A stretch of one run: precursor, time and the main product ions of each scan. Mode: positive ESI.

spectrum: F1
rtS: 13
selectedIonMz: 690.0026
# m/z;intensity
369.8571;143
364.9049;104
292.8445;91
290.8483;563
285.8943;510
274.8741;332
208.8824;109
206.8860;999
203.9317;245
201.9341;947
165.9663;90
124.9242;96
122.9245;879
114.8919;104

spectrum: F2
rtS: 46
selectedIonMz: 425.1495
# m/z;intensity
407.1401;361
382.1054;857
365.0967;215
364.0960;999
336.1014;270
322.0875;148
276.1169;142
276.0786;182
237.1075;154
233.0734;143
205.0778;156
182.0797;182
181.0435;183
153.0479;631

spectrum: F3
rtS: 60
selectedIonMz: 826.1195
# m/z;intensity
644.0107;25
624.0355;21
623.0319;145
622.0286;999
540.0010;40
477.9881;34
209.0755;21
206.0975;30
205.0964;156
189.0719;62
188.0708;332
146.0590;21

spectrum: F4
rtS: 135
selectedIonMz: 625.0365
# m/z;intensity
623.0316;191
622.0285;999
558.0173;38
540.0060;121
477.9898;48
475.9935;29
455.9881;22
393.9710;27

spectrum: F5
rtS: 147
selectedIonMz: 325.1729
# m/z;intensity
325.1732;621
323.1867;75
323.1461;168
225.1232;224
208.1149;114
207.1132;999
143.0862;58
139.0740;58
137.0986;66
123.0825;149
107.0623;82
101.0575;60
84.9603;51
82.0661;69

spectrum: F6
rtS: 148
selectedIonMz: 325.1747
# m/z;intensity
325.1758;779
323.1421;66
309.1671;45
265.1061;44
237.1102;44
225.1230;139
208.1110;113
207.1136;999
196.1077;52
189.1011;121
163.0710;57
123.0791;56
121.1005;43
107.0606;83

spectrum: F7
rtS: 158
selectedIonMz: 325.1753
# m/z;intensity
325.1754;641
225.1255;92
208.1159;126
207.1126;999
195.1012;26
189.1025;200
175.1114;22
169.0827;28
123.0820;34
108.0455;21
107.0618;55
101.0599;55
83.0484;50
82.0658;46

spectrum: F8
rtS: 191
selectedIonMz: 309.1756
# m/z;intensity
307.1703;85
293.1500;185
251.0843;79
249.1095;68
211.1067;129
210.1313;121
209.1287;999
207.1142;63
193.0970;199
191.1179;89
175.0846;69
147.0920;186
139.0396;320
101.0602;135

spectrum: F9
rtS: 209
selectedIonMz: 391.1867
# m/z;intensity
391.1861;999
389.1987;44
389.1717;43
293.1484;72
292.1358;81
291.1334;189
275.1445;32
274.1271;114
273.1233;654
245.1289;76
191.0816;36
173.0692;43
136.0752;36
123.0429;50

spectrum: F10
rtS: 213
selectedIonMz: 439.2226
# m/z;intensity
439.2226;264
437.2359;232
318.1612;27
317.1586;197
316.1549;999
302.1397;49
299.1456;28
298.1455;149
244.1313;84
243.1254;334
242.1177;206
239.1040;29
138.0929;45
124.0763;113

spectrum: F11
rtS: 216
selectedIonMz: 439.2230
# m/z;intensity
437.2464;168
340.2043;137
325.1772;106
317.1610;151
316.1523;999
298.1521;134
283.1117;127
244.1305;114
243.1231;355
242.1207;214
238.1127;117
177.0897;113
138.0941;98
137.0574;123

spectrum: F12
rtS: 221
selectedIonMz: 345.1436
# m/z;intensity
345.1420;999
327.1310;59
301.1444;75
275.1394;179
257.1295;93
255.1389;112
247.1419;77
230.1229;55
207.0503;204
206.0422;99
205.0670;91
204.0627;584
169.0873;67
123.0799;83

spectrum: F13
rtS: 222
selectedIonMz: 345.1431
# m/z;intensity
345.1423;999
343.1638;87
275.1396;224
257.1279;127
255.1368;114
247.1450;80
246.1593;175
212.0941;91
211.0890;75
207.0529;150
205.0675;108
204.0628;605
145.1030;76
86.0961;89

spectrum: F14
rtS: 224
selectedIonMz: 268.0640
# m/z;intensity
252.0499;33
251.0559;136
250.0531;999
209.0844;26
205.0195;24
193.0371;21
192.0411;67
191.0405;720
190.0327;207
189.0439;26
173.0300;34
123.0805;35

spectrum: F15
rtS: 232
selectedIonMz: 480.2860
# m/z;intensity
480.2858;999
478.2708;61
451.2784;45
450.2750;149
448.2599;13
432.2657;25
418.2870;12
289.1633;24
288.1595;132
286.1915;44
274.1912;12
258.1544;16
257.1652;50
133.0735;14

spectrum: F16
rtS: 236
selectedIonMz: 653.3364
# m/z;intensity
653.3342;999
363.1204;92
351.1305;63
345.1123;141
341.1599;73
329.1471;202
307.1675;59
287.1375;51
209.0793;76
182.0814;85
180.1042;49
164.0701;64
148.0768;57
137.0588;54

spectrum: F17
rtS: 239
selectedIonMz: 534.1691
# m/z;intensity
491.1248;313
378.1586;194
352.1810;999
335.1556;705
335.1199;271
334.1686;738
309.1379;741
292.1115;344
291.1243;211
276.1180;323
233.0740;232
155.1177;190
155.0006;320
138.0920;714

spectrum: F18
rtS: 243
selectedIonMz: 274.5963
# m/z;intensity
233.0754;93
205.0799;158
177.0491;56
156.9980;315
156.0045;81
155.0011;999
153.0483;252
152.1073;156
130.0054;88
129.0220;55
113.9919;73
112.0223;62
111.9951;195
72.0452;66

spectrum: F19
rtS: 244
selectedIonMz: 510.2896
# m/z;intensity
510.2894;726
431.3347;140
430.3326;525
414.3306;77
413.3245;393
412.3217;999
329.1543;55
325.1320;184
307.1236;230
295.1111;60
267.1212;92
262.1020;57
180.1014;56
128.0703;227

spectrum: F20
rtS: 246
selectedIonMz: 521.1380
# m/z;intensity
521.1378;165
478.0956;264
365.1289;139
340.1520;146
339.1495;809
322.1401;172
322.0866;168
321.1390;999
296.1073;707
279.0832;135
278.0969;470
276.1176;149
155.0011;262
153.0486;276

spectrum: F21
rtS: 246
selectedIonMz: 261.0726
# m/z;intensity
251.0859;49
205.0802;117
185.0926;173
156.9980;277
156.0045;67
155.0010;999
153.0482;68
142.0869;61
130.0057;119
122.0608;47
113.9923;82
112.0219;134
111.9952;252
96.0814;67

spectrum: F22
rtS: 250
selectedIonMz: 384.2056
# m/z;intensity
384.2055;964
296.1076;395
260.1292;750
259.1303;474
258.1357;332
257.1295;999
255.1246;345
209.0829;341
197.0809;324
180.1028;428
155.0014;798
138.0967;355
137.0591;370
123.0424;374

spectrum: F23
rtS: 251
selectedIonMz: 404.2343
# m/z;intensity
321.1197;228
277.1002;271
262.1243;245
233.0710;618
218.1008;252
207.0526;204
196.0865;184
189.0451;313
177.1119;635
166.0884;242
137.0584;181
133.0870;999
123.0425;177
89.0598;768

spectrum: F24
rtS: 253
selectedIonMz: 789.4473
# m/z;intensity
789.4474;999
787.4185;8
786.4252;8
786.3900;9
786.3215;9
510.2982;11
473.2293;8
429.2032;8
427.1478;8
413.1827;9
223.0946;8
181.0894;8
180.1069;8
133.0872;11

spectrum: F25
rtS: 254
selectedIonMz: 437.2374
# m/z;intensity
435.2340;188
391.1942;153
366.1953;209
349.1860;202
317.1501;605
314.1257;140
312.1401;289
209.0776;162
180.1030;999
166.0871;188
162.0921;143
133.0873;247
124.0746;325
89.0607;163

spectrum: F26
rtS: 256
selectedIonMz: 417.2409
# m/z;intensity
294.1571;291
293.1500;604
292.1214;277
276.1223;213
255.1187;205
221.1388;253
220.1328;291
206.1177;220
180.1013;279
177.1131;378
166.0882;223
133.0868;745
123.0431;215
89.0594;999

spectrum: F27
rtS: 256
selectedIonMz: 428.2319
# m/z;intensity
428.2319;999
426.2223;52
425.7260;56
425.2220;117
403.7148;36
301.1213;172
233.0671;46
223.0945;69
209.0784;54
193.0979;50
180.1025;40
177.1120;59
164.0708;88
89.0611;76

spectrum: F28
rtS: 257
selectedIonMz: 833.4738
# m/z;intensity
833.4724;999
473.2439;15
459.2174;18
443.1952;13
431.1830;13
415.1889;15
413.1759;15
403.1902;15
393.1666;14
301.1550;14
211.0963;13
209.0779;31
181.0848;17
164.0714;13

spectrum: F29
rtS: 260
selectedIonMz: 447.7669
# m/z;intensity
446.0810;321
413.1001;125
370.0864;431
337.1026;157
237.0380;102
236.0351;999
211.0550;329
205.0722;242
180.1005;124
165.0115;295
136.0769;186
135.0553;210
133.0864;335
89.0608;220

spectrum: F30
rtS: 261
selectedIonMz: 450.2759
# m/z;intensity
370.0858;87
330.0924;109
236.0377;180
180.1036;96
177.1131;182
146.0950;98
135.0556;77
133.0866;999
124.0808;273
102.0680;307
89.0603;884
87.0459;79
80.0555;171
73.0299;258

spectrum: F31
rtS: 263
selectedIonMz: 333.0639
# m/z;intensity
285.1246;350
258.1337;127
257.1295;999
243.1135;171
241.1010;68
229.1339;270
212.1058;86
210.1131;148
208.1207;83
207.1138;253
192.1026;70
180.1023;110
179.1197;110
138.0920;88

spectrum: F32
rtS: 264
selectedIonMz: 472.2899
# m/z;intensity
469.2512;170
346.1807;208
345.1785;841
344.1735;516
180.1024;104
177.1130;263
134.0896;94
133.0867;850
124.0795;156
102.0682;336
89.0601;999
87.0452;152
80.0555;175
73.0296;201

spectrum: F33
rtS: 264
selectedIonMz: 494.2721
# m/z;intensity
494.2716;999
492.2673;27
491.7630;60
491.2615;57
399.3461;16
398.3439;45
397.3291;30
396.3286;85
374.1857;117
197.0793;17
177.1127;37
166.0886;18
133.0872;69
89.0601;54

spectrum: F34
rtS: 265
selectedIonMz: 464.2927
# m/z;intensity
464.2929;999
462.2777;70
344.1748;9
287.1953;8
286.1924;37
274.1911;12
273.1690;37
272.1660;189
258.1690;12
257.1662;66
191.1102;24
185.1083;8
145.1017;13
133.0768;16

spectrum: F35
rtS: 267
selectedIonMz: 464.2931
# m/z;intensity
464.2928;999
462.2775;74
287.1963;9
286.1926;41
274.1908;14
273.1694;42
272.1659;206
258.1690;14
257.1660;72
191.1101;27
185.1084;8
145.1019;16
133.0769;15
96.0815;7

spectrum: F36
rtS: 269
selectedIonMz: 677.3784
# m/z;intensity
675.3613;131
674.8615;96
674.3583;231
437.2365;91
431.2047;168
430.1987;506
287.1534;127
243.1225;111
177.1136;467
155.0714;117
137.0609;121
133.0861;999
89.0606;766
87.0450;252

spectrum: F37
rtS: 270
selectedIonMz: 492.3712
# m/z;intensity
476.3665;57
475.3631;372
474.3602;999
396.3275;39
299.2392;24
128.0715;148

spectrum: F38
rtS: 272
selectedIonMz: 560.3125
# m/z;intensity
560.3121;999
558.8070;6
558.3009;14
557.8044;25
557.3022;46
464.2977;7
255.1209;5
221.1401;13
177.1126;28
166.0903;20
144.0766;22
134.0896;5
133.0866;47
89.0604;33

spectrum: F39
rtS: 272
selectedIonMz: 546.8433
# m/z;intensity
545.2895;187
221.1394;99
209.0810;80
181.0827;77
180.1028;142
177.1120;369
166.0892;130
144.0773;215
134.0892;67
133.0866;999
131.0686;61
124.0817;81
102.0679;103
89.0608;707

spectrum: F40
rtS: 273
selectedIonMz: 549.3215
# m/z;intensity
271.1191;106
255.1217;117
221.1396;114
197.0798;155
180.1032;289
177.1133;558
166.0909;118
144.0781;268
133.0867;999
131.0704;103
124.0797;125
123.0415;134
102.0682;162
89.0606;841

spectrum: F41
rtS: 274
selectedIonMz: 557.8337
# m/z;intensity
433.1622;62
180.1039;72
177.1128;335
155.1005;94
146.0950;72
144.0764;69
133.0866;999
131.0712;64
124.0810;211
102.0686;268
89.0603;879
87.0449;171
80.0554;147
73.0297;107

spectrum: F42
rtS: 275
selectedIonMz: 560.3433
# m/z;intensity
180.1025;109
177.1129;300
155.1006;112
146.0935;99
133.0867;999
131.0717;84
124.0810;326
113.0597;62
102.0678;278
90.0645;76
89.0608;774
87.0452;107
80.0560;198
73.0294;113

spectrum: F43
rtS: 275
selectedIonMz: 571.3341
# m/z;intensity
569.3110;77
267.1208;68
221.1406;167
180.1028;71
177.1128;511
166.0897;114
146.0943;81
144.0781;357
134.0906;103
133.0866;999
124.0805;143
102.0694;73
89.0606;722
87.0456;102

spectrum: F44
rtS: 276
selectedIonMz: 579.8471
# m/z;intensity
221.1413;57
177.1132;449
155.1004;92
146.0939;102
144.0769;59
134.0922;58
133.0869;999
124.0815;255
117.0920;53
102.0686;236
89.0605;703
87.0446;80
80.0555;114
73.0296;66

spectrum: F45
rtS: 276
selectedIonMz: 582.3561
# m/z;intensity
579.3162;42
221.1419;41
177.1132;332
175.0965;43
155.1000;95
146.0941;79
133.0868;999
131.0706;46
124.0814;266
102.0682;312
89.0606;725
87.0441;111
80.0559;112
73.0293;89

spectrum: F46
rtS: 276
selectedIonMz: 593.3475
# m/z;intensity
591.3212;164
467.2428;86
466.2370;93
345.1721;31
344.1711;246
343.1673;999
177.1136;38
144.0780;22
133.0866;73
89.0602;45

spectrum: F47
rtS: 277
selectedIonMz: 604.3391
# m/z;intensity
604.3389;999
602.3325;11
601.8287;23
601.3293;28
464.2226;15
463.2109;9
359.1605;10
221.1387;8
180.1040;8
177.1127;35
166.0909;16
144.0774;25
133.0870;63
89.0604;37

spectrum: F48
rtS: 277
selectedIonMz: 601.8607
# m/z;intensity
464.2181;109
462.2010;59
221.1407;105
188.1046;94
178.1181;62
177.1134;561
166.0905;208
155.1024;59
144.0778;406
133.0870;999
124.0790;80
102.0679;61
89.0605;630
87.0449;63

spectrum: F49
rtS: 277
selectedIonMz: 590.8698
# m/z;intensity
468.2488;24
467.2433;76
466.2362;93
345.1729;30
344.1711;205
343.1675;999
133.0869;31
89.0608;21

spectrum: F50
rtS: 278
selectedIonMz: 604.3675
# m/z;intensity
464.2193;52
221.1386;52
180.1022;47
177.1128;328
155.1001;118
146.0948;92
133.0869;999
131.0711;46
124.0816;237
102.0687;279
89.0607;679
87.0453;76
80.0553;131
73.0300;95

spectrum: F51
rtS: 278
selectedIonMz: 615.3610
# m/z;intensity
613.3047;219
612.3314;80
490.2310;91
366.1562;78
365.1495;313
221.1386;138
188.1040;87
177.1131;523
166.0910;204
144.0771;290
133.0867;999
124.0808;96
102.0680;116
89.0605;630

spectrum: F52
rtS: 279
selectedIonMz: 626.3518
# m/z;intensity
626.3521;999
624.0374;148
623.8446;28
623.3425;29
623.0349;636
622.0320;26
541.0127;71
540.0119;24
478.9960;23
177.1133;38
166.0911;23
144.0782;40
133.0869;58
89.0603;42

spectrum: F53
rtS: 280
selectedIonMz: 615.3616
# m/z;intensity
613.3041;694
491.2389;77
490.2384;225
366.1527;265
365.1501;999
325.1566;128
321.1615;115
313.1562;118
202.0868;94
177.1135;223
166.0902;84
144.0782;117
133.0868;371
89.0605;234

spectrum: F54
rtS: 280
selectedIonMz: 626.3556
# m/z;intensity
626.3530;456
624.0381;260
623.0357;999
622.0374;42
541.0129;111
478.9936;38
343.1664;40
177.1130;119
155.1002;39
133.0869;369
124.0819;86
102.0687;107
89.0604;233
87.0453;43

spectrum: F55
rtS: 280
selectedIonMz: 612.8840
# m/z;intensity
611.3344;50
491.2363;51
490.2345;218
366.1532;270
365.1503;999
343.1682;90
325.1560;145
321.1584;92
313.1532;88
202.0861;65
177.1128;100
144.0778;49
133.0867;152
89.0609;105

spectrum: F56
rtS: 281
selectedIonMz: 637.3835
# m/z;intensity
345.1551;97
343.1721;140
331.1788;71
221.1434;153
188.1052;88
177.1154;550
166.0932;180
155.1031;92
144.0799;322
133.0885;999
124.0836;135
102.0696;126
89.0619;751
87.0459;105

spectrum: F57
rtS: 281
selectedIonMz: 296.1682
# m/z;intensity
286.1686;144
285.1653;599
283.1503;183
271.1484;119
270.1408;133
269.1339;150
225.1423;155
212.1342;148
211.1269;315
164.0744;337
136.0785;275
125.0860;557
124.0780;999
110.0623;360

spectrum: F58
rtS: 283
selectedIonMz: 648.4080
# m/z;intensity
327.1783;80
221.1444;70
180.1070;110
177.1160;394
155.1043;97
146.0978;98
133.0895;999
131.0740;85
124.0838;259
102.0701;184
89.0619;509
87.0467;99
80.0566;71
73.0306;68

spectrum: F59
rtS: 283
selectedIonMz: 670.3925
# m/z;intensity
670.3915;999
668.3889;14
667.8847;22
667.3820;36
327.1753;16
221.1443;16
180.1064;16
177.1170;57
166.0940;29
144.0810;42
134.0919;12
133.0895;116
124.0832;12
89.0628;59

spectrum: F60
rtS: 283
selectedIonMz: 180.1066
# m/z;intensity
180.1060;232
162.0954;89
138.0941;21
134.0997;50
123.0837;109
122.0944;80
121.0915;801
120.0839;999
108.0830;20
107.0754;91
106.0680;236
105.0615;26
91.0574;24

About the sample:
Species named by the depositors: Homo sapiens
MS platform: maXis
This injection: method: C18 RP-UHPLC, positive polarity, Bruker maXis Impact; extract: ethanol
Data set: CIAO C18-LC-MS/MS Positive Polarity
Repository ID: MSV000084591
